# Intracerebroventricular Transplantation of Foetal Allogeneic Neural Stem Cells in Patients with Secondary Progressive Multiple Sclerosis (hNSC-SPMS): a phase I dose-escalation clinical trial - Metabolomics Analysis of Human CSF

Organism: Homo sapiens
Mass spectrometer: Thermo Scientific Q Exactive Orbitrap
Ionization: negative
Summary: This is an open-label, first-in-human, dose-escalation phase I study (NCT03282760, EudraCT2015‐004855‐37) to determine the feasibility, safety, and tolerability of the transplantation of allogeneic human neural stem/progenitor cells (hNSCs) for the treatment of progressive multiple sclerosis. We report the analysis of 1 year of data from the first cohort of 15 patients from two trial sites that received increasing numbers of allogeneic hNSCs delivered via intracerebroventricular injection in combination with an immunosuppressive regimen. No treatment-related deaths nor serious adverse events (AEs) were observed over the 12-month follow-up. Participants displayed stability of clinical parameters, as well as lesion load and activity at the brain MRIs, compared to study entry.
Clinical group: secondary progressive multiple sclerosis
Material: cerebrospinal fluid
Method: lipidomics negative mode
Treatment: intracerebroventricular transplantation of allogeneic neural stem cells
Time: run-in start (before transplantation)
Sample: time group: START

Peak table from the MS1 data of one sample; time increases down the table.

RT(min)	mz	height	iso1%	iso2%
3.49	207.0876	9.0e3	-	-
3.49	257.1761	7.9e3	-	-
3.49	157.0610	2.8e4	-	-
3.49	126.0548	1.2e4	-	-
3.49	202.1445	9.5e3	-	-
3.49	250.1200	8.8e3	-	-
3.49	180.9654	7.8e3	-	-
3.50	189.9838	3.1e4	-	-
3.50	199.1084	1.2e4	-	-
3.50	469.0299	1.2e4	-	-
3.50	521.3884	1.0e4	-	-
3.50	175.9680	9.8e3	-	-
3.50	318.9946	9.2e3	-	-
3.50	215.0927	7.4e3	-	-
3.51	395.3898	1.7e4	-	-
3.51	285.2711	1.1e4	-	-
3.51	238.1449	9.1e3	-	-
3.51	425.2767	7.9e3	-	-
3.52	281.1512	9.6e3	-	-
3.52	199.0458	8.6e3	-	-
3.52	184.1337	8.5e3	-	-
3.52	214.1084	7.4e3	-	-
3.52	194.1181	1.1e4	-	-
3.52	425.0537	9.5e3	-	-
3.52	731.1766	8.9e3	-	-
3.52	605.4463	7.9e3	-	-
3.53	593.3736	3.5e4	43	-
3.53	351.2522	9.7e3	-	-
3.53	243.0536	9.2e3	-	-
3.53	239.2016	8.4e3	-	-
3.54	301.0240	1.1e4	-	-
3.54	327.1930	9.6e3	-	-
3.54	240.1607	9.4e3	-	-
3.54	145.0860	8.9e3	-	-
3.54	171.0658	8.5e3	-	-
3.54	140.0819	8.3e3	-	-
3.54	201.0979	8.0e3	-	-
3.54	205.9614	1.4e4	-	-
3.54	229.1443	1.0e4	-	-
3.54	199.0973	7.6e3	-	-
3.55	148.0507	9.8e3	-	-
3.55	302.1483	8.1e3	-	-
3.56	208.0976	1.1e4	-	-
3.56	214.1891	9.2e3	-	-
3.56	432.1245	7.9e3	-	-
3.56	227.1400	1.5e4	-	-
3.56	350.9731	8.3e3	-	-
3.57	225.1857	1.0e4	-	-
3.58	547.4227	3.1e4	42	-
3.58	683.5840	1.2e4	-	-
3.58	185.0300	7.7e3	-	-
3.59	255.1718	9.8e3	-	-
3.59	184.1337	8.7e3	-	-
3.59	192.0774	8.6e3	-	-
3.59	182.1180	8.5e3	-	-
3.59	232.1555	6.6e3	-	-
3.59	223.1086	1.1e4	-	-
3.59	231.1432	1.0e4	-	-
3.59	469.0297	9.7e3	-	-
3.59	222.6776	9.0e3	-	-
3.59	165.0582	8.4e3	-	-
3.60	223.3766	1.7e4	-	-
3.60	214.1083	6.9e3	-	-
3.61	245.1509	9.4e3	-	-
3.62	139.0502	7.1e3	-	-
3.62	261.1458	1.6e4	-	-
3.62	201.1128	1.0e4	-	-
3.62	281.1874	7.4e3	-	-
3.63	617.4831	5.1e4	-	-
3.63	171.0767	1.1e4	-	-
3.64	596.1009	1.6e4	-	-
3.64	302.1484	1.1e4	-	-
3.64	204.1237	8.5e3	-	-
3.64	194.9552	7.5e3	-	-
3.65	761.3915	9.6e3	-	-
3.65	209.0851	7.7e3	-	-
3.65	165.9391	7.1e3	-	-
3.65	174.0012	1.8e4	-	-
3.65	448.0830	8.5e3	-	-
3.65	279.2334	8.1e3	-	-
3.66	282.2523	1.2e4	-	-
3.66	182.0929	8.9e3	-	-
3.66	757.5263	8.4e3	-	-
3.66	194.0818	7.1e3	-	-
3.67	618.4856	2.5e4	37	-
3.67	655.5526	2.2e4	48	-
3.67	779.5181	1.2e4	-	-
3.67	605.4469	1.2e4	-	-
3.67	257.1760	8.9e3	-	-
3.67	196.1087	7.5e3	-	-
3.68	703.5432	1.4e4	-	-
3.68	243.1352	1.1e4	-	-
3.68	208.0976	8.4e3	-	-
3.68	266.1515	1.3e4	-	-
3.68	253.0755	7.9e3	-	-
3.68	192.1025	7.6e3	-	-
3.69	391.3160	7.9e3	-	-
3.69	167.0193	7.0e3	-	-
3.70	779.5726	1.1e4	-	-
3.70	222.9522	9.3e3	-	-
3.70	235.1451	8.9e3	-	-
3.70	173.8850	8.3e3	-	-
3.70	243.0535	8.0e3	-	-
3.70	554.3470	7.8e3	-	-
3.70	128.0341	7.2e3	-	-
3.70	701.5427	6.1e4	59	-
3.70	755.5280	1.9e4	53	-
3.70	782.5473	1.8e4	-	-
3.70	160.0971	1.0e4	-	-
3.70	431.0331	9.6e3	-	-
3.70	200.9042	6.5e3	-	-
3.71	154.9328	1.0e4	-	-
3.71	214.1083	8.8e3	-	-
3.71	175.0870	8.6e3	-	-
3.71	201.8931	7.1e3	-	-
3.71	179.0706	6.7e3	-	-
3.71	274.1666	6.6e3	-	-
3.72	179.0561	9.8e3	-	-
3.72	669.1210	9.3e3	-	-
3.72	134.8935	7.5e3	-	-
3.73	683.5839	1.8e4	55	-
3.73	673.5637	1.7e4	-	-
3.73	783.5489	1.1e4	-	-
3.73	764.5353	1.1e4	-	-
3.73	251.1403	7.9e3	-	-
3.73	221.0668	1.4e4	-	-
3.73	197.1178	8.2e3	-	-
3.73	279.2333	8.1e3	-	-
3.73	189.1126	7.3e3	-	-
3.74	581.1411	9.1e3	-	-
3.74	438.8284	7.4e3	-	-
3.75	705.5720	3.3e4	-	-
3.75	674.5683	1.1e4	-	-
3.75	213.1130	8.4e3	-	-
3.75	774.6373	8.0e3	-	-
3.75	155.0704	7.2e3	-	-
3.76	689.5814	4.0e4	31	-
3.76	188.0824	8.4e3	-	-
3.76	192.1024	7.8e3	-	-
3.77	224.0319	6.7e4	-	-
3.77	222.6787	1.0e4	-	-
3.77	215.1287	8.5e3	-	-
3.77	284.1703	8.2e3	-	-
3.77	761.5613	6.9e4	66	26
3.77	704.5989	2.8e4	-	-
3.77	747.5466	2.2e4	-	-
3.77	706.5727	1.3e4	-	-
3.77	250.1450	9.2e3	-	-
3.77	323.2208	9.1e3	-	-
3.78	704.5692	6.3e4	-	-
3.78	738.5197	1.0e4	-	-
3.78	148.0506	7.6e3	-	-
3.79	159.1018	1.0e4	-	-
3.79	219.1136	9.7e3	-	-
3.79	175.9680	7.6e3	-	-
3.79	265.1560	7.5e3	-	-
3.80	748.5487	1.5e4	-	-
3.80	327.1927	1.0e4	-	-
3.80	703.5987	1.1e5	-	-
3.80	737.5175	1.3e4	-	-
3.80	340.2036	9.9e3	-	-
3.80	259.1218	8.6e3	-	-
3.80	286.2028	8.5e3	-	-
3.80	152.0819	8.0e3	-	-
3.80	240.1241	7.7e3	-	-
3.80	188.0922	7.0e3	-	-
3.81	497.1677	9.7e3	-	-
3.81	681.5508	7.8e3	-	-
3.81	729.6264	7.2e3	-	-
3.82	208.0976	7.1e3	-	-
3.82	159.9045	7.3e3	-	-
3.83	468.2895	1.0e4	-	-
3.83	846.6398	1.0e4	-	-
3.83	535.4108	9.6e3	-	-
3.83	719.1503	9.2e3	-	-
3.83	391.3063	7.9e3	-	-
3.84	464.2376	9.4e3	-	-
3.84	240.1607	9.0e3	-	-
3.84	197.1178	8.2e3	-	-
3.84	344.9993	8.1e3	-	-
3.84	716.6137	5.9e4	33	-
3.84	822.6507	1.2e4	-	-
3.84	788.6739	1.2e4	-	-
3.84	174.9914	9.5e3	-	-
3.84	243.1796	8.4e3	-	-
3.85	224.0320	7.1e4	-	-
3.85	906.6612	8.9e3	-	-
3.85	143.0816	8.9e3	-	-
3.85	175.1332	7.3e3	-	-
3.86	845.6380	1.2e4	-	-
3.86	177.0662	6.7e3	-	-
3.86	579.3577	6.0e3	-	-
3.86	715.6110	9.6e4	-	-
3.86	691.5658	1.4e4	-	-
3.86	849.6693	1.2e4	-	-
3.86	283.2283	8.2e3	-	-
3.86	155.0704	7.7e3	-	-
3.86	192.1024	7.5e3	-	-
3.86	236.9852	7.3e3	-	-
3.87	831.6771	1.1e4	-	-
